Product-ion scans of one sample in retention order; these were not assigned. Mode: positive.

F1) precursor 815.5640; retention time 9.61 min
117.091 (4), 186.125 (2), 389.253 (2), 447.291 (2), 503.325 (3), 505.338 (5), 563.376 (2), 621.417 (2), 786.014 (3), 815.560 (100)

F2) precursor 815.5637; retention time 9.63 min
117.090 (3), 233.178 (3), 447.289 (3), 505.331 (5), 563.377 (3), 621.420 (5), 679.461 (3), 737.502 (4), 785.513 (3), 815.563 (100)

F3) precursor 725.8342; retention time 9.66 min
175.132 (6), 380.249 (6), 409.262 (6), 438.289 (7), 447.292 (6), 467.312 (9), 496.331 (5), 505.334 (7), 679.466 (7), 725.834 (100)

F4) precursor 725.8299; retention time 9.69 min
117.092 (6), 186.123 (5), 389.250 (6), 409.269 (6), 438.287 (9), 467.310 (8), 496.330 (6), 496.829 (5), 679.461 (6), 725.835 (100)

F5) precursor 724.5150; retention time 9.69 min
117.095 (82), 380.244 (100), 409.268 (73), 438.287 (91), 438.787 (73), 447.294 (68), 467.311 (53), 506.335 (62), 525.352 (56), 679.471 (56)

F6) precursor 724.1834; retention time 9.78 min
117.090 (77), 175.132 (75), 389.259 (90), 409.277 (63), 447.291 (63), 505.330 (68), 563.380 (68), 679.463 (78), 721.008 (100), 721.466 (71)

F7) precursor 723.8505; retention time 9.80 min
117.092 (85), 157.122 (80), 175.131 (69), 389.253 (89), 438.283 (100), 447.295 (84), 496.330 (86), 505.334 (69), 525.351 (72), 721.476 (93)

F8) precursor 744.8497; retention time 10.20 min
158.964 (7), 380.243 (8), 409.268 (8), 438.286 (7), 447.291 (8), 496.341 (8), 505.328 (6), 554.367 (6), 737.502 (9), 744.846 (100)

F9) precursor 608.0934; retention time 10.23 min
90.978 (61), 117.094 (70), 158.963 (84), 362.822 (58), 380.250 (58), 438.289 (54), 467.310 (69), 467.818 (100), 563.373 (68), 605.423 (79)

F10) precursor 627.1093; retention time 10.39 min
158.963 (76), 186.126 (45), 216.924 (78), 226.953 (100), 389.252 (47), 438.792 (28), 447.292 (55), 505.328 (35), 563.367 (33), 621.422 (39)

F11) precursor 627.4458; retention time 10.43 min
117.091 (46), 158.964 (83), 216.920 (80), 226.951 (100), 380.245 (63), 389.253 (75), 409.269 (51), 447.291 (69), 505.333 (51), 621.420 (47)

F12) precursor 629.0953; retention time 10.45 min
158.964 (4), 380.250 (3), 389.251 (7), 409.270 (4), 438.293 (4), 447.292 (5), 505.335 (4), 563.378 (6), 621.422 (4), 629.097 (100)

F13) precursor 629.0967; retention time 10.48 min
158.962 (4), 226.950 (5), 389.251 (6), 409.269 (4), 438.289 (4), 447.294 (4), 467.316 (4), 563.375 (4), 621.419 (4), 629.096 (100)

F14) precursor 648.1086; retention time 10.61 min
90.977 (5), 158.965 (6), 226.950 (6), 380.244 (4), 447.291 (4), 505.331 (6), 563.374 (4), 621.415 (5), 646.423 (4), 648.108 (100)

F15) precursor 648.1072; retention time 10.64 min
158.965 (8), 226.950 (10), 380.244 (7), 389.250 (9), 409.269 (5), 467.311 (8), 505.336 (6), 563.370 (7), 621.419 (5), 648.108 (100)

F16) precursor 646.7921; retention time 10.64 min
158.964 (58), 226.955 (50), 409.268 (66), 409.773 (68), 447.291 (80), 467.314 (46), 505.337 (59), 525.353 (68), 563.378 (51), 621.419 (100)

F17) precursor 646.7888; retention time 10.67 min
158.962 (43), 313.199 (55), 389.250 (58), 409.268 (74), 438.289 (74), 447.289 (100), 496.335 (64), 505.335 (67), 563.374 (80), 621.413 (62)

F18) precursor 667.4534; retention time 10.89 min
87.045 (5), 158.965 (15), 226.951 (26), 351.227 (8), 438.284 (7), 467.303 (5), 563.376 (5), 648.114 (7), 648.446 (5), 667.457 (100)

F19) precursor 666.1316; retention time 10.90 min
87.046 (17), 117.092 (14), 158.965 (44), 226.951 (100), 438.288 (16), 438.785 (13), 447.294 (14), 495.260 (13), 505.333 (15), 663.432 (22)

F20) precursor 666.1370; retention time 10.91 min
87.046 (15), 90.978 (22), 158.963 (18), 175.133 (17), 226.951 (100), 447.293 (17), 467.310 (18), 495.261 (15), 496.334 (14), 505.335 (14)

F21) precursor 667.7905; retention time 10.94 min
158.964 (7), 226.951 (15), 380.247 (5), 389.255 (5), 447.290 (6), 467.307 (4), 496.330 (3), 505.334 (4), 563.372 (4), 667.789 (100)

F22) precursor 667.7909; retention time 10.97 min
90.976 (4), 158.964 (6), 226.951 (12), 409.266 (4), 447.292 (5), 496.329 (4), 505.337 (4), 563.376 (4), 621.419 (4), 667.791 (100)

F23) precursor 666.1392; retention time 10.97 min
117.091 (28), 158.963 (93), 226.951 (100), 389.253 (28), 409.265 (36), 438.288 (28), 447.290 (31), 467.304 (30), 496.333 (26), 563.378 (39)

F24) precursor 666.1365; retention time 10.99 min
158.964 (43), 226.951 (100), 389.255 (33), 409.271 (26), 438.290 (32), 447.294 (38), 467.310 (35), 496.332 (29), 563.377 (22), 621.419 (22)

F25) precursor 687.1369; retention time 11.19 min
87.044 (10), 226.954 (11), 380.752 (4), 496.327 (6), 505.333 (7), 667.449 (9), 667.783 (6), 668.119 (6), 679.462 (6), 687.135 (100)

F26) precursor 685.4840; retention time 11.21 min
87.044 (56), 90.978 (53), 158.965 (40), 226.951 (100), 313.201 (42), 438.291 (65), 447.292 (48), 505.332 (44), 621.420 (54), 683.446 (45)

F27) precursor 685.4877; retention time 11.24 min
87.046 (80), 117.091 (49), 158.964 (53), 226.952 (100), 313.202 (54), 380.249 (46), 409.271 (52), 438.289 (41), 467.308 (48), 679.465 (49)

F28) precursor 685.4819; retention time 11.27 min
186.123 (61), 226.949 (99), 380.243 (71), 389.252 (76), 409.266 (95), 438.294 (95), 438.786 (63), 447.297 (100), 563.386 (69), 679.462 (83)

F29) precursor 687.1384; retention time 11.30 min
117.092 (3), 389.248 (4), 409.267 (6), 438.293 (5), 447.296 (4), 467.309 (3), 505.336 (4), 563.379 (6), 679.458 (4), 687.139 (100)

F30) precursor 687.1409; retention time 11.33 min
380.245 (4), 389.250 (5), 409.265 (6), 438.287 (5), 438.789 (4), 447.295 (5), 496.326 (4), 505.336 (4), 621.412 (4), 687.139 (100)

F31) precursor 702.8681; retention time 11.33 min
87.046 (5), 90.977 (12), 158.964 (36), 162.998 (4), 226.951 (100), 227.955 (4), 294.939 (8), 362.928 (19), 430.910 (5)

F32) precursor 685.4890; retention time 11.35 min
226.953 (70), 380.246 (68), 389.252 (56), 438.292 (100), 447.291 (79), 467.307 (68), 505.333 (85), 563.376 (69), 621.420 (72), 679.460 (83)

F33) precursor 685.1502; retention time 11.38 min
313.196 (44), 389.249 (51), 409.269 (77), 438.292 (67), 447.294 (100), 467.307 (54), 496.329 (67), 505.333 (49), 525.851 (41), 679.471 (39)

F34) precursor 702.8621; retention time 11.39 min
81.032 (4), 87.046 (7), 90.980 (5), 158.965 (23), 226.951 (100), 294.939 (5), 298.968 (6), 362.929 (10), 430.915 (6), 699.457 (8)

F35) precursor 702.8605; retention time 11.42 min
87.046 (5), 90.979 (7), 158.963 (21), 226.951 (100), 227.954 (4), 294.935 (4), 298.975 (4), 362.925 (13), 430.913 (5), 699.954 (5)

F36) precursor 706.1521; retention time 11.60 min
90.978 (6), 117.092 (5), 158.964 (24), 162.998 (7), 226.951 (59), 227.956 (5), 409.271 (6), 447.292 (5), 467.311 (7), 706.149 (100)

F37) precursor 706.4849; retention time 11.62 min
158.964 (9), 226.952 (31), 298.973 (5), 351.225 (4), 438.291 (6), 467.313 (7), 496.330 (5), 621.416 (5), 704.477 (5), 706.488 (100)

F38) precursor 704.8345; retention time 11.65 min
90.977 (11), 117.093 (8), 158.964 (37), 226.951 (100), 362.925 (11), 389.248 (8), 447.288 (7), 496.334 (8), 505.338 (9), 679.457 (8)

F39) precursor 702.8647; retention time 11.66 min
117.090 (11), 158.964 (34), 175.135 (11), 226.951 (100), 362.925 (11), 380.247 (11), 438.288 (15), 447.293 (15), 467.310 (10), 679.468 (11)

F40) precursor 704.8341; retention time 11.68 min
90.978 (7), 158.964 (29), 226.951 (100), 294.941 (8), 362.926 (14), 380.249 (8), 409.271 (9), 438.286 (11), 496.833 (8), 621.424 (11)

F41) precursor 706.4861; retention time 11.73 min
117.091 (4), 158.965 (8), 226.951 (17), 389.249 (5), 409.268 (8), 438.288 (5), 447.291 (4), 467.309 (5), 563.378 (5), 706.486 (100)

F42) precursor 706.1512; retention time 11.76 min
158.964 (8), 226.951 (26), 380.249 (4), 389.252 (6), 409.269 (6), 438.293 (6), 447.290 (5), 496.328 (4), 679.464 (5), 706.152 (100)

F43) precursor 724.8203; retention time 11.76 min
87.044 (26), 203.128 (8), 226.952 (11), 706.149 (28), 706.489 (79), 706.822 (27), 707.163 (23), 721.488 (10), 722.483 (10), 724.813 (100)

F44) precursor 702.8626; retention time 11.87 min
117.092 (11), 158.963 (38), 226.952 (100), 351.225 (9), 362.929 (17), 380.243 (9), 409.269 (11), 438.288 (15), 447.293 (9), 496.331 (11)

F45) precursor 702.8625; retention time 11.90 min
158.964 (35), 226.951 (100), 362.926 (10), 380.253 (12), 389.254 (11), 438.291 (11), 438.791 (12), 447.293 (11), 467.307 (11), 679.459 (11)

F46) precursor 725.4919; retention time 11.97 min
87.046 (8), 158.963 (6), 226.951 (14), 351.228 (7), 467.308 (7), 467.808 (9), 496.321 (6), 706.484 (21), 706.813 (13), 725.497 (100)

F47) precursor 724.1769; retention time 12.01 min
158.963 (63), 226.954 (100), 380.243 (41), 409.267 (61), 438.289 (46), 467.309 (59), 505.334 (54), 525.353 (43), 706.156 (66), 706.486 (61)

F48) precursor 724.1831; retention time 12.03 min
87.046 (60), 175.135 (83), 226.952 (94), 409.263 (70), 438.287 (100), 447.292 (76), 467.307 (82), 525.358 (71), 706.143 (75), 706.484 (82)

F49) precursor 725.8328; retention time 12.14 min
186.123 (4), 216.922 (5), 226.949 (7), 409.264 (5), 438.291 (5), 447.294 (7), 467.306 (5), 525.351 (4), 554.375 (4), 725.833 (100)

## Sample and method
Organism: Mus musculus
Instrument: maXis
Preparation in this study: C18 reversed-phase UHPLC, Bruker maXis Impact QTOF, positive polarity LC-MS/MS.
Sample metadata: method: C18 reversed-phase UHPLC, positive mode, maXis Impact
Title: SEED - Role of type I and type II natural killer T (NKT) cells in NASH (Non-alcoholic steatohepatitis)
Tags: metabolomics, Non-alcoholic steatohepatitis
